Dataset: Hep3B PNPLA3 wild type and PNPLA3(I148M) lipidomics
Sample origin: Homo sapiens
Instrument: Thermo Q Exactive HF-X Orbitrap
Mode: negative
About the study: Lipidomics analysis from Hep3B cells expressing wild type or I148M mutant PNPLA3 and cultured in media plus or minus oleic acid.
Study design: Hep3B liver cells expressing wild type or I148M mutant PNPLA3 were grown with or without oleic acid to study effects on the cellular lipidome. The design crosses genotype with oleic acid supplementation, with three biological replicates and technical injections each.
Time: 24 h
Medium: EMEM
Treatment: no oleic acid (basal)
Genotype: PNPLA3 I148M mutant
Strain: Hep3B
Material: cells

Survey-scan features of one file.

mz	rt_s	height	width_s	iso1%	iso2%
904.6074	746	1.6e6	6	53	-
775.5979	747	1.2e7	7	47	13
676.5136	747	7.1e5	6	40	-
715.5751	747	5.7e5	6	42	-
878.5920	748	7.0e6	6	54	-
880.6068	749	5.5e6	8	53	18
913.5813	749	2.4e6	5	52	19
846.5487	749	2.3e6	8	54	15
794.5613	749	5.5e5	4	-	-
779.6479	749	4.0e5	6	-	-
778.5610	750	1.3e8	8	46	13
740.5242	750	4.1e6	8	48	-
718.5396	750	3.2e6	8	38	10
1512.1204	750	1.9e6	6	85	45
608.5258	750	1.7e6	7	44	11
1538.1366	751	5.3e6	8	83	50
778.6449	751	8.7e5	9	-	-
793.5574	752	2.0e6	18	-	-
887.5656	753	5.8e6	7	59	21
794.5496	753	7.4e5	14	-	-
1526.1133	754	4.9e5	7	60	45
816.5537	755	4.6e6	7	51	-
745.5584	755	3.0e6	16	28	12
804.1571	755	1.0e6	11	201	-
811.2673	755	9.3e5	8	-	-
797.9688	755	9.2e5	6	-	-
906.6217	755	8.3e5	13	75	-
934.5358	755	6.4e5	18	59	-
805.1638	755	5.2e5	11	165	-
812.2831	755	4.4e5	12	-	-
798.9598	755	4.4e5	10	-	-
804.5767	756	3.1e8	16	49	14
1564.1525	756	1.0e7	12	99	51
804.9919	756	1.1e6	10	77	-
804.1382	756	7.4e5	8	-	-
214.3628	756	6.4e5	15	-	-
201.1435	756	6.0e5	16	-	-
201.1495	756	5.6e5	14	-	-
805.9948	756	5.1e5	10	57	-
918.5559	756	5.0e5	13	-	-
821.5688	756	4.5e5	19	51	-
804.5059	757	1.5e6	16	58	-
875.5667	757	8.9e5	7	42	-
1632.1390	757	4.4e5	14	118	60
790.5400	758	4.9e7	8	50	15
1550.1162	758	1.9e6	7	105	57
1593.1776	758	7.4e5	13	-	-
1576.1339	758	4.5e5	10	128	72
872.5634	759	4.3e6	20	53	17
858.5278	759	7.0e5	8	44	-
1590.1676	760	3.5e6	14	100	50
1658.1562	760	4.0e5	10	-	-
1616.1829	761	6.5e5	11	-	-
811.2628	761	6.1e5	10	-	-
772.5963	761	5.1e5	6	56	-
690.5081	762	2.6e6	8	41	13
770.5713	762	1.6e6	18	-	-
937.6112	762	5.6e5	7	78	53
830.5922	762	7.9e7	18	49	15
754.5406	762	8.9e5	11	46	-
1617.1862	763	6.5e5	13	53	-
838.5603	764	2.0e6	10	52	16
771.5746	764	7.3e5	13	-	-
890.5839	764	5.0e5	11	-	-
818.5709	765	2.4e6	10	55	18
898.5801	765	1.5e6	17	54	19
863.5660	767	3.9e6	9	50	16
801.6142	767	1.0e6	12	51	-
584.5268	767	5.8e5	8	40	-
1476.0998	768	1.6e6	11	89	45
716.5242	769	7.8e7	10	43	12
1434.0539	769	5.5e5	6	103	45
748.5293	769	5.5e5	8	-	-
880.6075	769	2.6e6	18	-	-
1502.1163	769	2.2e6	11	86	42
784.5122	769	1.5e6	11	65	14
882.6128	769	6.1e5	13	27	-
1460.0698	770	1.2e6	10	80	35
792.5780	770	9.8e5	5	48	-
742.5400	773	1.1e8	10	46	13
881.6116	773	1.5e6	17	-	-
901.5809	773	8.9e5	6	55	-
810.5274	774	2.5e6	10	50	-
1486.0833	774	1.1e6	9	102	51
1528.1295	774	9.1e5	19	105	45
872.4992	774	4.3e5	10	60	-
854.5920	776	1.3e7	12	53	-
581.5266	776	7.4e5	21	39	-
793.5572	778	8.0e6	8	-	-
1510.0852	778	9.3e5	8	104	52
1095.8530	778	6.8e5	17	84	-
1484.0689	778	4.1e5	10	-	-
1560.1000	780	5.9e5	10	108	-
1027.8661	781	4.3e6	10	69	29
772.7585	781	8.3e5	7	-	-
760.3959	781	7.9e5	7	-	-
766.1311	781	7.0e5	7	44	-
730.6193	781	6.5e5	19	-	-
897.5019	781	4.8e5	10	-	-
1576.1307	781	4.7e5	9	90	83
773.7745	781	4.1e5	7	-	-
1485.0721	781	3.8e5	10	-	-
749.5339	782	1.2e6	7	41	-
1552.1322	782	7.5e5	16	104	73
709.6463	782	4.6e5	15	44	-
761.3855	782	3.9e5	8	-	-
766.5398	783	2.8e8	8	49	13
1534.0845	783	8.0e6	6	98	53
1526.1162	783	1.2e6	10	107	-
1007.8981	783	1.2e6	8	70	24
915.5954	783	6.4e5	10	70	-
214.3641	783	5.0e5	9	-	-
788.5450	783	1.1e7	13	46	15
834.5274	783	5.6e6	10	50	18
889.5821	783	1.8e6	10	52	21
745.6101	783	1.7e6	33	-	-
729.6160	783	1.1e6	27	-	-
766.9271	783	9.6e5	10	47	-
1556.0744	783	9.4e5	7	90	45
896.4969	784	9.5e5	10	-	-
596.5256	784	7.4e5	7	41	-
818.5646	784	4.3e5	4	72	-
725.6422	785	8.4e5	30	52	-
880.5267	785	4.2e5	10	-	-
775.5501	786	2.3e6	11	57	-
584.5254	786	7.2e5	6	33	-
792.5535	787	1.7e7	16	-	-
794.5605	787	2.5e6	16	21	-
860.5416	788	5.1e5	6	55	-
858.6138	789	6.8e5	23	21	-
826.5607	789	4.5e5	11	-	-
856.6059	791	4.5e6	36	52	-
814.5604	791	8.9e5	23	-	-
898.5796	792	8.2e5	24	52	-
863.5660	796	6.2e5	7	-	-
742.5402	796	3.7e7	9	45	12
810.5276	796	1.7e6	10	45	-
878.5142	797	4.2e5	9	43	-
1480.8897	799	4.9e5	6	67	36
815.5643	799	4.0e5	25	-	-
889.5816	802	8.5e6	6	53	16
813.5977	802	1.7e6	18	-	-
797.6036	802	9.6e5	22	54	15
957.5687	802	4.4e5	5	48	17
1277.8098	804	1.1e6	7	70	27
793.6296	804	6.9e5	17	-	-
774.5451	805	2.3e6	7	49	-
754.5398	805	1.4e6	8	51	-
789.6142	809	3.9e5	16	49	-
780.5559	811	1.1e6	8	51	13
792.5786	812	1.7e6	11	46	-
1124.7317	813	4.6e5	7	60	25
762.5668	815	4.6e5	18	46	-
915.5978	817	4.6e5	6	53	16
886.5812	817	3.8e5	25	-	-
794.5705	818	2.0e6	15	40	13
756.5556	819	3.6e6	10	49	14
844.6081	819	3.0e6	20	52	18
788.5830	819	4.7e5	19	-	-
818.5935	820	6.0e6	26	48	-
792.5538	820	4.1e6	7	53	-
882.6236	820	1.3e6	21	56	19
700.5292	820	7.0e5	11	44	-
768.5557	820	2.0e7	8	50	13
730.5401	820	5.1e6	11	46	12
836.5428	820	1.2e6	8	54	-
1176.7628	820	5.0e5	7	74	27
726.5455	824	5.1e5	11	46	13
820.5972	829	1.1e6	27	40	11
1261.8155	829	5.4e5	6	70	32
750.5454	830	2.9e6	7	49	13
792.5779	830	4.0e5	11	54	-
780.5560	833	2.6e6	7	52	22
1150.7475	834	4.8e5	7	72	25
610.5420	835	4.0e6	6	41	10
678.5297	835	3.2e6	7	42	10
776.5592	836	4.3e5	5	-	-
764.5817	837	4.0e5	24	47	-
790.5974	839	1.2e6	26	-	-
1235.7997	841	7.0e5	6	69	29
791.6006	841	5.6e5	26	-	-
226.9783	842	4.2e5	21	7	-
248.9603	845	4.1e6	57	-	-
794.5715	848	8.5e6	7	50	14
862.5592	848	5.2e5	7	56	20
844.5859	850	1.2e6	6	52	-
891.5974	850	4.7e5	8	57	18
768.5558	851	1.6e7	7	49	-
836.5429	851	1.0e6	7	48	-
1397.8524	851	5.4e5	6	67	35
814.6011	852	8.4e5	19	26	-
793.6301	852	7.0e5	18	41	-
829.6449	854	3.1e6	12	51	16
704.5451	854	9.1e5	6	40	10
636.5577	856	1.3e6	7	43	11
756.5554	857	1.2e6	9	50	13
803.6292	859	3.5e6	20	48	15
900.5953	859	1.6e6	30	-	-
820.5868	860	4.8e6	7	51	15
818.5683	860	8.1e5	6	58	-
